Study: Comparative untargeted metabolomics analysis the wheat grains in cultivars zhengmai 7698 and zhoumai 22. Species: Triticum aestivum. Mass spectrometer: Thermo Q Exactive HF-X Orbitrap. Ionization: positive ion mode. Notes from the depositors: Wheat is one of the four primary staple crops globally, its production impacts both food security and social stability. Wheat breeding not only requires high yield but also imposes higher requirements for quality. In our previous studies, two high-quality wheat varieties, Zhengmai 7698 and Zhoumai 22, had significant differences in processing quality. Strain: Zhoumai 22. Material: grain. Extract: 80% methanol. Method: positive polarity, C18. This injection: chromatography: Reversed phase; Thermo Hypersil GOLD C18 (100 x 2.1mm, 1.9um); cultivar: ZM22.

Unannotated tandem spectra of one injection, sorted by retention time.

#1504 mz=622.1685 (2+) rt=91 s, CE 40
intense:
118.0865, 127.0390, 145.0496, 163.0602
moderate:
97.0288, 300.9514, 325.1129
faint:
91.0395, 109.0290, 174.9693, 221.5204, 221.5414, 277.0021, 289.0901, 397.0439, 808.0002

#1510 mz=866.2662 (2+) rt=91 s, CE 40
intense:
214.9225
moderate:
127.0389, 300.9408, 300.9763, 503.0257, 543.1319, 705.1891, 1152.2782
faint:
184.9859, 204.9352, 285.1814

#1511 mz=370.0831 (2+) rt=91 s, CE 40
intense:
69.0341, 85.0289, 127.0390, 145.0495, 277.0007
moderate:
91.0395, 97.0288, 99.0442, 174.9690, 176.9697, 186.9691, 198.9690, 216.3889, 216.9799, 234.9897, 276.0036, 279.0011, 295.0112, 307.0100, 337.0212, 397.0439, 399.0445

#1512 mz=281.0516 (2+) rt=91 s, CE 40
intense:
69.0342, 85.0290, 97.0289, 127.0391, 158.9967, 191.0388, 200.0454, 238.9860, 279.0016
moderate:
57.0343, 73.0291, 98.9759, 145.0495, 146.0233, 170.9966, 182.0332, 188.9689, 200.0257, 219.0172, 236.9912, 263.1329, 272.0650

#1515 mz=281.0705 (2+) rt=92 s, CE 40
intense:
85.0289, 97.0288, 127.0391, 145.0495, 191.0388, 200.0448, 238.9860, 279.0005
moderate:
57.0342, 69.0342, 73.0291, 98.9758, 158.9968, 170.9969, 176.9696, 182.0336, 200.0250, 218.9808, 219.0175, 236.9907, 263.1318, 281.0708

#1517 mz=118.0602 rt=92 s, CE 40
intense:
58.0658, 59.0736
moderate:
50.0062

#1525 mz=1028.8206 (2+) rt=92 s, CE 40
intense:
213.5381, 213.5646, 300.9509
moderate:
274.5912, 369.8698, 388.5237, 459.4732, 705.1866, 739.4143, 867.2203, 904.1113

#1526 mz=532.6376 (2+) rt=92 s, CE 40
intense:
85.0289, 127.0390, 145.0495, 277.0005, 279.0010, 281.0731, 362.0969
moderate:
91.0394, 97.0287, 163.0600, 182.0335, 186.9687, 191.0387, 198.9689, 200.0441, 234.9909, 236.9905, 307.0100, 337.0215, 339.0219, 397.0425, 399.0420

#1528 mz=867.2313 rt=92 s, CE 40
intense:
80.9429, 256.8997, 300.9717, 867.2375
moderate:
270.7964

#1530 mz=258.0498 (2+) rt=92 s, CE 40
intense:
104.1072
moderate:
86.0969, 124.9999, 184.0735

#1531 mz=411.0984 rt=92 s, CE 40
intense:
245.0505
moderate:
101.0089, 119.0193, 129.0035, 143.0189, 147.0135, 155.0187, 161.0295, 167.0189, 173.0294, 185.0295, 197.0293, 227.0401, 246.0523, 249.0451, 263.0612, 275.0613, 300.9523, 305.0718, 365.0930, 411.1010
faint:
179.0184

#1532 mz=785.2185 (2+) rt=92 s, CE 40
intense:
184.0731, 216.2695
moderate:
124.9997, 126.2390, 127.0389, 145.0499, 158.8236, 163.0607, 175.2693, 185.0775, 207.2333, 300.9488, 430.4123, 1170.6777
faint:
113.3753

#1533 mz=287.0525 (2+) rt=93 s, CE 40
intense:
69.0343, 85.0289, 97.0289, 98.9758, 127.0390, 174.0184, 186.0765, 197.0210, 206.0262, 215.3922, 291.0020
moderate:
57.0343, 81.0340, 99.0442, 119.0180, 124.9911, 143.0015, 145.0490, 165.0132, 191.0401, 287.0524, 411.0444

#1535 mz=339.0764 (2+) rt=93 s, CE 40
intense:
213.6410, 272.0654, 279.0020
moderate:
57.0343, 85.0291, 97.0290, 134.9590, 176.9697, 182.0328, 188.9695, 191.0387, 218.9808, 219.0169, 272.5665, 300.9600, 309.0126
faint:
98.9759, 158.9975, 161.0291, 189.9678, 261.0297, 280.0049

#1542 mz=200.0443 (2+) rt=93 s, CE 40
intense:
55.9351, 73.0290, 84.0449, 85.0290, 97.0289, 98.9757, 110.9757, 128.9860, 141.0503, 146.0232, 158.9969, 164.1071, 170.9966, 189.0072
moderate:
57.0343, 110.0126, 122.0968, 152.0231, 161.0283, 182.1169, 183.1125, 191.0387

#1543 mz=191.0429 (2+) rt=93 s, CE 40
intense:
62.0608, 84.0450, 98.9758, 128.0707, 130.9792, 146.0230, 148.0757, 174.0763, 176.9975, 177.9565
moderate:
56.9656, 57.0343, 73.0291, 85.0291, 110.0129, 110.9757, 119.0179, 130.0502, 144.9585, 145.9667, 158.9985, 170.9968

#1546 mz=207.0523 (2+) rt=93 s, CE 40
intense:
73.0290, 85.0290, 98.9758, 110.9757, 119.0493, 146.0233, 147.0441, 161.0284, 161.0598, 164.0707, 170.9966, 175.0391, 189.0073, 189.0544, 191.0391
moderate:
57.0343, 97.0287, 119.0180, 128.9861, 146.0601, 158.9964, 182.0339

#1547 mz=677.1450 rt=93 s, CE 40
intense:
98.9760, 170.9969, 201.0081, 218.0441, 219.0183, 261.0287, 423.0821
moderate:
56.9655, 89.9941, 110.9758, 158.9971, 182.9968, 189.0089, 279.0385, 291.0380, 300.9610, 321.0475, 353.0921, 381.0733, 434.1204, 484.8258, 543.1230

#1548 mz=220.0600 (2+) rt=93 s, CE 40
intense:
55.9352, 72.9378, 90.9481, 187.9403, 191.9717, 205.9510
moderate:
71.9298, 85.0288, 98.9757, 107.9508, 114.0554, 116.9635, 131.9506, 142.0500, 143.9504, 149.9612, 160.0607, 161.9610, 170.9966, 173.9603, 178.0715, 191.0394

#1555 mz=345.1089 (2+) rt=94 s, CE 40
intense:
69.0341, 85.0288, 97.0287, 127.0387, 155.0188, 166.0496, 183.0503, 184.0612, 214.1544, 229.1544, 245.0506, 255.0705, 264.0766
moderate:
73.0290, 91.0391, 145.0494, 173.0298, 174.0453, 185.0302, 264.5778, 272.0652, 305.0701

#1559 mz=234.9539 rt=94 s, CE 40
intense:
118.0863

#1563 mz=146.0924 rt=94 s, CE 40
intense:
52.2482, 62.4359, 62.8645, 65.8792, 96.2704, 97.0598, 97.3223, 99.5478, 119.0494

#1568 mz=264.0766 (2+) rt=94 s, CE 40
intense:
122.0714
moderate:
85.0289, 118.0865, 119.0900, 144.0478, 174.0451, 183.0503, 245.0507
faint:
57.0343, 69.0342, 73.0291, 81.0453, 97.0288, 127.0391, 146.0921, 147.0965, 153.0396, 155.0190, 173.0294, 185.0295, 191.9716, 213.5339

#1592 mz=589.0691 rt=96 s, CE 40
intense:
98.9760, 170.9965, 201.0072, 261.0280, 277.0000, 321.0483, 423.0803, 543.1248
moderate:
110.9755, 132.9582, 158.9968, 174.9692, 182.9973, 186.9691, 198.9692, 216.9804, 219.0179, 234.9904, 279.0388, 300.9777, 307.0100, 381.0710

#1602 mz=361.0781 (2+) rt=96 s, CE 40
intense:
85.0290, 127.0391, 191.0391, 272.0656, 281.0710
moderate:
69.0342, 73.0292, 97.0288, 145.0496, 146.0232, 146.0528, 158.9968, 170.9967, 182.0339, 200.0443, 214.9577, 219.0181, 261.0288, 277.0008
faint:
128.0428, 182.9968, 201.0069

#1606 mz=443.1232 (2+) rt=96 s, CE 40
intense:
272.0651
moderate:
85.0289, 182.0336, 191.0389, 200.0443, 261.0280, 272.5671, 281.0709, 362.0968, 443.1239
faint:
73.0291, 97.0288, 127.0392, 146.0230, 158.9966, 161.0284, 170.9966, 182.9965, 201.0072, 219.0176, 263.0601, 362.5984

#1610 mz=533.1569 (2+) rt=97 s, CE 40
intense:
85.0290, 127.0391, 279.0013, 362.0973, 399.0428
moderate:
97.0289, 145.0497, 163.0601, 176.9694, 188.9693, 191.0388, 200.0443, 200.9690, 216.5078, 218.9801, 236.9907, 277.0008, 281.0747, 291.0022, 309.0121, 339.0221, 362.5992

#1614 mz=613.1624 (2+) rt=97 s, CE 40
intense:
85.0289, 127.0388, 221.5301, 221.5519, 231.0411, 300.9713, 443.1265, 494.7362, 964.3004
moderate:
95.2151, 223.3971, 225.6523, 462.1463, 484.1116, 799.2245

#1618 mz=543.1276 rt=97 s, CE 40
intense:
543.1318
moderate:
381.0793
faint:
97.0280, 98.9752, 143.0023, 170.9968, 182.9968, 201.0082, 238.2117, 261.0287, 286.3064, 300.9722, 321.0487, 363.0685, 382.0178, 386.6783, 423.0824, 438.7567, 468.4195

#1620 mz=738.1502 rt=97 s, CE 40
intense:
217.0948, 217.1210, 300.9705
moderate:
192.0133, 274.1698, 579.1774

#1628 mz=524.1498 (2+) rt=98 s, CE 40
intense:
182.0335, 182.0812, 191.0388, 272.0651, 353.0913, 362.0966, 443.1230
moderate:
85.0289, 127.0390, 136.0756, 158.9967, 165.0546, 170.9963, 182.9962, 200.0443, 201.0069, 219.0177, 261.0279, 263.0600, 434.1162, 443.6250, 524.1494

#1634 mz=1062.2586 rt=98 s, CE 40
intense:
104.0003, 118.9964, 137.1697, 140.0508, 204.9354, 300.9460, 422.0182

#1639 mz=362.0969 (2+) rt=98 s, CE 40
intense:
85.0290, 191.0390, 200.0444, 272.0655, 281.0710
moderate:
69.0342, 73.0291, 97.0289, 127.0392, 145.0496, 146.0232, 158.9967, 170.9967, 182.0337, 201.0074, 219.0178, 261.0285, 279.0391, 281.5732, 362.0975
faint:
98.9758, 182.9967

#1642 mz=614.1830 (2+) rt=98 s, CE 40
intense:
85.0293, 191.0400, 200.0439, 272.0652, 300.9754, 443.1228, 710.7684
moderate:
92.6517, 105.8640, 127.0391, 145.0489, 225.4775, 362.0945, 710.6465

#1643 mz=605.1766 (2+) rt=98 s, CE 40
intense:
353.0918
moderate:
182.0336, 191.0396, 200.0441, 263.0608, 272.0661, 300.9515, 353.5931, 709.8201
faint:
85.0289, 97.0289, 170.9970, 201.0081, 207.0545, 219.0179, 261.0299, 349.1939, 744.1837, 794.9956

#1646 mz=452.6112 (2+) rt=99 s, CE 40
intense:
85.0289, 127.0391, 145.0495, 279.0011, 281.0520
moderate:
69.0342, 97.0288, 163.0606, 176.9687, 188.9694, 200.9697, 218.9792, 236.9905, 280.0032, 280.9984, 281.5522, 282.0492, 300.9578, 309.0105, 339.0217, 399.0433, 401.0378

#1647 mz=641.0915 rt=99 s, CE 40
intense:
98.9758, 170.9956, 182.9975, 201.0081, 219.0177, 261.0295, 279.0407, 300.9608, 316.9879, 479.0374, 641.0902
moderate:
51.9645, 110.9759, 241.7843, 291.9932, 321.0475, 334.9952, 419.0206

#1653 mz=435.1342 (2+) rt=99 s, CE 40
intense:
85.0289, 127.0390, 245.0507, 264.0766
moderate:
69.0342, 73.0289, 97.0286, 145.0494, 155.0182, 173.0305, 174.0453, 183.0501, 185.0300, 203.0411, 246.0534, 264.5774, 265.0770, 273.0823, 300.9745, 305.0728, 353.5928, 354.1064

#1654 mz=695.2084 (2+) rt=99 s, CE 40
intense:
216.7255, 216.7520, 300.9703, 339.0196, 524.1577
moderate:
112.7380, 116.2787, 147.8647, 274.5083, 344.1234, 435.2547, 660.3965, 1147.0476

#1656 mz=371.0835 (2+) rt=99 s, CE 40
intense:
85.0289, 97.0286, 127.0392, 145.0495, 219.0071, 236.9906, 279.0016
moderate:
69.0341, 136.0616, 160.9743, 163.0603, 176.9702, 188.9701, 209.0318, 218.9817, 250.9703, 277.0018, 278.0052, 280.9971, 309.0112, 339.0203, 399.0421

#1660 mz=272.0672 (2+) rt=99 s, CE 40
intense:
182.0336, 191.0389, 200.0443, 272.0651
moderate:
57.0337, 73.0291, 85.0289, 97.0288, 98.9757, 110.0127, 110.9756, 119.0179, 127.0391, 146.0230, 158.9966, 161.0281, 170.9964, 182.9965, 201.0071, 219.0179, 261.0286, 263.0600

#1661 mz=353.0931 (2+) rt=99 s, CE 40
intense:
182.0337, 191.0390, 272.0654, 353.0914
moderate:
57.0343, 69.0342, 73.0290, 85.0290, 97.0290, 98.9758, 127.0391, 158.9966, 170.9967, 182.9968, 190.9865, 200.0443, 201.0071, 219.0178, 232.9971, 261.0280, 263.0602, 272.5666

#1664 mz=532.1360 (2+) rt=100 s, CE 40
intense:
85.0289, 127.0391, 145.0496, 198.9691, 277.0002, 279.0009, 397.0423
moderate:
97.0287, 163.0604, 174.9694, 186.9689, 216.9797, 234.9923, 236.9906, 276.0033, 278.0040, 280.0522, 300.9435, 300.9875, 307.0099, 337.0223, 399.0426

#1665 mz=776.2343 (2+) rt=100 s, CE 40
intense:
213.4262, 300.9603
moderate:
213.4521, 524.1465
faint:
121.3665, 174.0745, 184.0738, 300.9943, 471.2294, 726.1735, 992.2044

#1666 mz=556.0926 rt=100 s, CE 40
intense:
273.9969, 300.9454, 394.0375
moderate:
80.9592, 142.9637, 171.9665, 231.9864, 275.0070, 300.9882, 335.0237, 339.8572

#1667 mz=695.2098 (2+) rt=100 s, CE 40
intense:
217.3826, 300.9543
moderate:
96.5565, 136.4356, 148.8482, 164.4259, 281.4607, 438.3634, 560.1368, 869.6924, 1333.0063

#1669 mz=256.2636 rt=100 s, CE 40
intense:
124.0394, 256.2635
moderate:
140.0682, 155.0814
faint:
73.0291, 88.0765, 97.0290, 125.0428, 133.0496

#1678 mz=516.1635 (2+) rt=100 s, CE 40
intense:
85.0289, 127.0390, 145.0493, 214.7838, 245.0508, 264.0768, 354.1064
moderate:
97.0288, 155.0193, 174.0454, 183.0504, 185.0304, 197.0297, 246.0528, 264.5783, 273.0826, 305.0726, 345.1037, 354.6086, 434.6213, 435.1322, 527.1455

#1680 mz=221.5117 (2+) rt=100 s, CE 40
intense:
58.0659, 104.1074
moderate:
72.9378, 116.9637
faint:
74.0606, 90.9482, 134.9743, 148.0755, 160.0751, 203.0051, 206.9575

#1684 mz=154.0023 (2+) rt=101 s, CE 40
intense:
55.9352, 71.9300, 72.9377, 89.9404, 90.9482, 95.0497, 102.9480, 105.0024, 106.9440, 107.9508, 108.9591, 123.0443, 135.9455
moderate:
56.9656, 73.9456, 81.9999, 95.9972, 114.0077, 117.0023, 120.9584, 125.9612, 136.0754

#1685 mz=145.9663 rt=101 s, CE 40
intense:
56.9973, 62.5824, 62.5861, 123.4157
moderate:
61.3537, 89.5047, 133.7782

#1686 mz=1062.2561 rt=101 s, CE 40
intense:
218.1202
moderate:
107.9246, 300.9718, 309.9585, 433.3695, 435.2645, 501.4757, 612.4727, 778.9371

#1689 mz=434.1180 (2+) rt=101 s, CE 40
intense:
85.0290, 110.0598, 127.0391, 191.0387, 217.5636, 245.0507, 264.0763, 272.0648, 353.0912, 434.1152
moderate:
69.0340, 73.0288, 97.0285, 119.0176, 182.0334, 183.0503, 200.0441, 201.0068, 263.0604, 272.1130, 272.5675, 273.0803

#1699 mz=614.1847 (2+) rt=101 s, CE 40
intense:
217.9914
moderate:
106.5996, 108.0150, 128.1366, 135.8802, 146.9668, 191.3801, 239.6428, 244.7276, 255.1827, 272.0668, 300.9496, 300.9821, 353.2168, 506.3743

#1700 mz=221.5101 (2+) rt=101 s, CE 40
intense:
58.0659, 104.1074
moderate:
116.9636, 213.5483
faint:
72.9379, 74.0605, 90.9480, 111.0803, 134.9742, 148.0756, 160.0756, 176.1286, 206.9581, 207.9664, 213.5221, 300.9539

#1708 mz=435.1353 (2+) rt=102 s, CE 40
intense:
85.0290, 245.0511, 264.0768
moderate:
69.0342, 73.0292, 97.0290, 127.0394, 145.0499, 155.0194, 174.0457, 183.0508, 185.0302, 217.9700, 246.0531, 255.0715, 264.5786, 272.0656, 273.0827, 305.0717, 353.5937, 354.1017
faint:
217.9964

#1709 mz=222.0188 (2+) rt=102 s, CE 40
intense:
58.0658, 104.1072, 175.9763, 176.1283, 204.0871, 213.2890, 213.3151
moderate:
55.9350, 59.0691, 71.9296, 72.9376, 89.9399, 90.9481, 105.1102, 105.9347, 149.9609, 161.9609, 163.9765, 189.9560, 203.9357, 207.9669, 300.9805

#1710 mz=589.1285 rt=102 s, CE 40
intense:
98.9755, 170.9966, 182.9971, 201.0065, 218.0084, 219.0178, 261.0291, 277.0001, 279.0379, 321.0483, 423.0794
moderate:
110.9752, 158.9962, 174.9686, 186.9688, 198.9690, 217.9820, 234.9894, 300.9515, 307.0103, 363.0623, 543.1217

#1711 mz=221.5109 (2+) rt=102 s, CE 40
intense:
58.0659, 104.1075
moderate:
116.9636, 214.9328
faint:
55.9353, 72.9378, 74.0607, 90.9484, 134.9744, 148.0756, 160.0762, 176.1287, 203.0036, 206.9581

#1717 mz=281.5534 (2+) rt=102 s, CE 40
intense:
69.0342, 85.0290, 97.0288, 127.0391, 145.0498, 236.9906, 279.0011
moderate:
57.0342, 57.0707, 69.0706, 83.0861, 97.1015, 99.0443, 136.0619, 176.9698, 188.9687, 200.9697, 217.6648, 218.9796, 238.9861, 280.0028, 309.0099
